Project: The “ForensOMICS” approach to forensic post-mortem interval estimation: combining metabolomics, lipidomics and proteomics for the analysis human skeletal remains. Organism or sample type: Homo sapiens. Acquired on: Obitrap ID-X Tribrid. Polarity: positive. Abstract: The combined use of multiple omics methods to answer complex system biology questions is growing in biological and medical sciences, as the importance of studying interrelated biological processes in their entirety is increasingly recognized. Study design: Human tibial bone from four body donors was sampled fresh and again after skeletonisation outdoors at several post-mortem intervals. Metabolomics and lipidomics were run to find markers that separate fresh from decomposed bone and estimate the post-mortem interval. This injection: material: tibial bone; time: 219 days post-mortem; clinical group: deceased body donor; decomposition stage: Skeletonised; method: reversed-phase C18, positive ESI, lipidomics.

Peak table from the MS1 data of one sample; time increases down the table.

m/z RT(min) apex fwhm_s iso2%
568.477 2.97 2.2e5 5 -
746.525 2.97 2.2e5 9 -
371.101 3.00 5.1e5 6 -
680.806 3.00 1.8e5 7 -
581.561 3.01 3.3e5 4 -
387.374 3.02 4.7e5 6 -
705.512 3.02 2.9e5 7 -
695.510 3.02 3.4e5 3 -
485.410 3.02 1.7e5 6 -
583.409 3.03 2.8e5 9 -
802.551 3.03 1.7e5 7 -
367.332 3.06 5.2e5 6 -
539.717 3.06 2.5e5 4 -
1024.588 3.06 2.4e5 5 -
477.441 3.06 1.7e5 5 -
363.373 3.07 3.0e5 6 -
506.420 3.07 1.8e5 7 -
533.503 3.10 7.3e5 5 -
673.494 3.10 4.8e5 3 -
524.374 3.10 4.1e5 7 -
353.389 3.10 4.0e5 3 -
519.042 3.10 3.9e5 3 -
462.394 3.10 3.5e5 4 -
598.085 3.10 2.8e5 6 -
450.467 3.10 2.7e5 4 -
1024.088 3.10 2.2e5 7 -
515.493 3.10 1.8e5 3 -
792.561 3.11 7.7e5 3 -
857.596 3.11 7.7e5 2 -
708.510 3.11 7.4e5 4 -
510.436 3.11 6.9e5 2 -
668.481 3.11 6.6e5 2 -
651.985 3.11 5.6e5 3 -
876.799 3.11 5.5e5 3 -
471.795 3.11 4.8e5 6 -
511.847 3.11 4.7e5 6 -
843.581 3.11 4.5e5 3 -
680.480 3.11 4.3e5 5 -
1080.795 3.11 4.3e5 3 -
878.639 3.11 4.0e5 3 -
901.623 3.11 4.0e5 2 -
904.830 3.11 3.8e5 4 -
531.852 3.11 3.8e5 6 -
902.814 3.11 3.8e5 1 -
663.454 3.11 3.7e5 5 -
791.592 3.11 3.7e5 4 -
716.514 3.11 3.6e5 3 -
728.587 3.11 3.3e5 3 -
557.503 3.11 3.1e5 4 -
771.050 3.11 3.0e5 2 -
837.089 3.11 3.0e5 4 -
481.451 3.11 3.0e5 5 -
453.785 3.11 2.7e5 6 -
888.110 3.11 2.7e5 6 -
690.996 3.11 2.2e5 16 -
864.624 3.11 2.2e5 5 -
875.787 3.11 2.1e5 4 -
910.122 3.11 2.0e5 7 -
379.361 3.11 1.9e5 14 -
878.810 3.11 1.8e5 3 -
395.356 3.11 1.7e5 12 -
642.111 3.11 1.7e5 9 -
427.814 3.12 6.5e5 4 -
428.798 3.12 4.1e5 4 -
452.322 3.12 3.8e5 5 -
379.014 3.12 3.6e5 6 -
412.783 3.12 3.0e5 6 -
429.810 3.12 2.3e5 4 -
495.796 3.12 2.3e5 4 -
844.083 3.14 4.3e5 2 -
658.473 3.14 4.2e5 5 -
1008.739 3.14 4.1e5 3 -
393.348 3.14 3.9e5 3 -
470.350 3.14 3.4e5 6 -
566.514 3.14 3.1e5 3 -
554.425 3.14 3.1e5 3 -
817.642 3.14 2.8e5 3 -
514.376 3.14 2.2e5 7 -
642.513 3.14 1.9e5 5 -
525.043 3.14 1.7e5 5 -
966.693 3.14 1.7e5 3 -
584.472 3.15 8.1e5 2 -
510.436 3.15 8.0e5 2 -
540.410 3.15 8.0e5 3 -
607.095 3.15 7.6e5 2 -
607.457 3.15 7.4e5 2 -
563.403 3.15 7.3e5 2 -
858.098 3.15 7.0e5 2 -
703.539 3.15 6.5e5 3 -
948.718 3.15 6.3e5 2 -
689.523 3.15 6.3e5 2 -
992.743 3.15 6.3e5 3 -
557.444 3.15 6.3e5 3 -
879.610 3.15 6.2e5 2 -
1036.770 3.15 6.2e5 2 -
505.891 3.15 6.1e5 3 -
364.342 3.15 6.0e5 3 -
483.375 3.15 5.9e5 3 -
363.310 3.15 5.9e5 3 -
672.525 3.15 5.8e5 2 -
531.488 3.15 5.7e5 3 -
550.419 3.15 5.7e5 3 -
388.254 3.15 5.7e5 2 -
539.383 3.15 5.5e5 2 -
672.488 3.15 5.4e5 3 -
614.447 3.15 5.4e5 2 -
482.369 3.15 5.0e5 2 -
836.588 3.15 4.9e5 2 -
716.550 3.15 4.9e5 3 -
821.569 3.15 4.9e5 2 -
505.473 3.15 4.8e5 3 -
756.533 3.15 4.8e5 2 -
876.660 3.15 4.7e5 2 -
860.665 3.15 4.6e5 3 -
480.426 3.15 4.5e5 4 -
491.876 3.15 4.5e5 2 -
559.519 3.15 4.4e5 3 -
580.429 3.15 4.4e5 2 -
621.770 3.15 4.3e5 2 -
923.635 3.15 4.3e5 3 -
702.499 3.15 4.3e5 2 -
554.462 3.15 4.2e5 3 -
528.406 3.15 4.2e5 3 -
636.779 3.15 4.2e5 2 -
832.634 3.15 4.1e5 2 -
436.363 3.15 4.0e5 2 -
519.373 3.15 4.0e5 3 -
510.399 3.15 4.0e5 3 -
466.374 3.15 4.0e5 3 -
509.698 3.15 4.0e5 3 -
651.483 3.15 4.0e5 3 -
620.436 3.15 3.9e5 2 -
557.503 3.15 3.9e5 2 -
534.507 3.15 3.8e5 2 -
1096.791 3.15 3.7e5 2 -
640.535 3.15 3.6e5 2 -
524.452 3.15 3.6e5 3 -
654.515 3.15 3.6e5 4 -
1140.816 3.15 3.6e5 2 -
760.541 3.15 3.6e5 2 -
583.075 3.15 3.5e5 2 -
733.550 3.15 3.5e5 2 -
607.763 3.15 3.5e5 5 -
563.513 3.15 3.4e5 2 -
558.416 3.15 3.4e5 5 -
392.374 3.15 3.3e5 2 -
964.712 3.15 3.3e5 2 -
422.348 3.15 3.3e5 3 -
480.389 3.15 3.3e5 5 -
425.367 3.15 3.3e5 3 -
804.566 3.15 3.2e5 3 -
612.426 3.15 3.2e5 2 -
728.587 3.15 3.1e5 2 -
532.384 3.15 3.0e5 3 -
541.472 3.15 3.0e5 4 -
664.460 3.15 3.0e5 5 -
425.389 3.15 3.0e5 6 -
865.594 3.15 2.9e5 5 -
597.750 3.15 2.9e5 5 -
392.337 3.15 2.9e5 3 -
469.361 3.15 2.9e5 3 -
436.399 3.15 2.8e5 5 -
617.932 3.15 2.8e5 2 -
616.488 3.15 2.7e5 5 -
593.088 3.15 2.7e5 5 -
665.796 3.15 2.7e5 3 -
598.452 3.15 2.6e5 5 -
922.667 3.15 2.6e5 2 -
443.336 3.15 2.6e5 3 -
524.415 3.15 2.5e5 5 -
583.744 3.15 2.5e5 8 -
463.343 3.15 2.5e5 2 -
713.009 3.15 2.4e5 7 -
460.379 3.15 2.4e5 6 -
404.388 3.15 2.4e5 3 -
377.389 3.15 2.3e5 2 -
945.650 3.15 2.3e5 7 -
773.616 3.15 2.3e5 7 -
536.404 3.15 2.2e5 3 -
1185.843 3.15 2.1e5 2 -
378.322 3.15 2.1e5 3 -
465.377 3.15 2.1e5 7 -
438.467 3.15 2.1e5 5 -
931.634 3.15 2.1e5 3 -
514.422 3.15 1.9e5 16 -
602.944 3.15 1.9e5 2 -
439.404 3.15 1.8e5 4 -
503.457 3.15 1.8e5 3 -
909.619 3.15 1.7e5 5 -
637.113 3.15 1.7e5 3 -
529.451 3.21 7.1e5 3 -
452.519 3.21 4.6e5 3 -
554.462 3.21 3.4e5 3 -
922.666 3.21 3.0e5 3 -
619.437 3.21 2.9e5 3 -
642.477 3.21 2.8e5 13 -
607.958 3.21 2.7e5 2 -
1096.792 3.21 2.6e5 3 -
761.544 3.21 2.4e5 2 -
485.356 3.21 2.0e5 7 -
